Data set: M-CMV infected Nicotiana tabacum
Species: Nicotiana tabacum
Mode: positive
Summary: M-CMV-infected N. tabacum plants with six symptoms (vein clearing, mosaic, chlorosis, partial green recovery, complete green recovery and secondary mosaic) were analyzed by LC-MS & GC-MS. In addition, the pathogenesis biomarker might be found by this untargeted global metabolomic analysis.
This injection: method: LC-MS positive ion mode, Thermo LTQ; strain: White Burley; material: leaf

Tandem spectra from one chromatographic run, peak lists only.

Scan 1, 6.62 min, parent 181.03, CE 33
131.97  3; 133.01  66; 133.91  100; 134.98  21; 149.01  13; 160.88  2; 161.91  5; 162.99  29; 163.95  3

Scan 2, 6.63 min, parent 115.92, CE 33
83.86  100; 86.80  3; 87.97  2; 96.84  11; 97.89  3; 116.01  84

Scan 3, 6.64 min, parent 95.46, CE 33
94.92  100; 95.89  78

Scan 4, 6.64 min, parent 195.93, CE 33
163.90  100; 181.63  4

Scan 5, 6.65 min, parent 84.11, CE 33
83.95  100

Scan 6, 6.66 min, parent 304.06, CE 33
111.05  2; 199.01  22; 272.05  2; 286.18  21; 286.96  100

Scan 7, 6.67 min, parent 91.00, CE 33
61.89  3; 72.89  2; 91.01  100

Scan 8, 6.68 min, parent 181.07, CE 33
132.04  3; 133.00  56; 134.06  100; 135.04  23; 148.86  14; 161.01  2; 162.08  6; 163.04  26; 164.13  4

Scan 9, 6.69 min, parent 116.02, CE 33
69.89  2; 83.11  5; 83.91  100; 86.81  4; 87.95  3; 96.83  13; 97.97  3; 98.89  2; 116.00  88

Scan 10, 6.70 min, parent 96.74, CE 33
69.01  1; 96.92  100

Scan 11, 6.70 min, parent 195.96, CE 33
163.04  4; 163.90  100; 181.78  4

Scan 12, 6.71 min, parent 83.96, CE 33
84.00  100

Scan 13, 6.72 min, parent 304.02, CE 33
199.10  18; 285.58  3; 286.88  100

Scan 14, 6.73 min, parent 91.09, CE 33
70.94  1; 71.94  1; 74.00  1; 90.82  100

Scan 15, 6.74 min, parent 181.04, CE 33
132.23  5; 133.11  72; 134.01  100; 135.07  22; 148.86  14; 161.07  3; 162.01  5; 163.07  31; 164.03  3

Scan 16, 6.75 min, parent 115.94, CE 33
82.99  4; 83.82  100; 86.83  4; 87.96  2; 97.00  15; 98.05  3; 115.90  86

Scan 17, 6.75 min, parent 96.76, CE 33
95.78  38; 96.84  100

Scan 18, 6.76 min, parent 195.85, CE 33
163.15  9; 163.99  100; 178.00  2; 181.71  5

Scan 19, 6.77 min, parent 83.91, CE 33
83.85  100

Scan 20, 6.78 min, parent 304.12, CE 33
199.13  17; 285.21  2; 286.87  100

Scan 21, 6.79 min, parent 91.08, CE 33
73.96  2; 90.94  100

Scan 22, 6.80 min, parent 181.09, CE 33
132.06  3; 133.00  58; 134.00  100; 135.04  23; 148.89  14; 160.96  3; 161.91  6; 163.00  25; 164.05  3

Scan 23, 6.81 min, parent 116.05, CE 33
83.03  4; 83.87  100; 86.85  5; 87.92  3; 96.89  16; 97.93  4; 116.05  83

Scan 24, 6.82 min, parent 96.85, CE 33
68.89  1; 96.88  100

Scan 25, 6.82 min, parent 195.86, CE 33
163.18  19; 163.99  100; 177.08  4; 178.00  4; 181.67  5

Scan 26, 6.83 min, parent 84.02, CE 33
83.83  100

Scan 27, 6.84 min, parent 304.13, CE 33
199.02  17; 286.08  10; 286.83  100

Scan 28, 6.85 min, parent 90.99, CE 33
72.90  5; 90.88  100

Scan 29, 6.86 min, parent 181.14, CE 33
132.23  5; 133.11  54; 134.04  100; 135.03  23; 148.84  9; 160.92  2; 162.04  6; 163.03  22; 164.11  3

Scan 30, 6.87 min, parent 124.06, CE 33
56.90  2; 67.82  7; 94.96  2; 105.85  5; 106.92  100; 123.91  62

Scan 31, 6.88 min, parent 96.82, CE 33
54.90  1; 69.00  1; 78.87  3; 97.02  100

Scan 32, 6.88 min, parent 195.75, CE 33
162.90  23; 163.80  100; 177.11  8; 178.01  10; 179.11  4; 181.68  6

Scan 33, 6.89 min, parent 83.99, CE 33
83.85  100

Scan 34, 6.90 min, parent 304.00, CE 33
111.01  2; 198.60  6; 199.25  18; 285.32  5; 286.33  28; 286.99  100

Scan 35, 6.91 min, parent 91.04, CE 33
72.99  9; 74.00  2; 90.89  100

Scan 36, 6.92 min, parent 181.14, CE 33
132.24  5; 132.95  57; 134.00  100; 135.03  28; 135.98  2; 148.91  8; 160.96  2; 162.11  7; 163.05  24; 164.05  4

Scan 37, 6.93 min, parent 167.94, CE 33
84.03  26; 84.96  8; 105.01  2; 106.97  2; 109.03  2; 117.10  3; 121.05  37; 122.00  22; 123.09  6; 125.06  3; 130.32  2; 130.97  4; 131.88  3; 134.74  14; 135.99  4; 139.01  15; 139.93  24; 148.04  2; 149.08  44; 149.93  100; 151.14  51; 167.82  6

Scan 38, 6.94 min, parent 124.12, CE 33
67.86  8; 94.83  3; 105.69  6; 106.86  100; 123.95  73

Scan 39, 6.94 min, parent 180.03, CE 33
123.02  4; 131.99  13; 132.94  97; 133.90  100; 135.02  24; 136.90  3; 146.84  6; 148.07  2; 150.98  9; 152.03  4; 160.97  17; 161.93  23; 163.02  97; 179.99  4

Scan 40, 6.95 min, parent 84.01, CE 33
82.96  1; 83.82  100
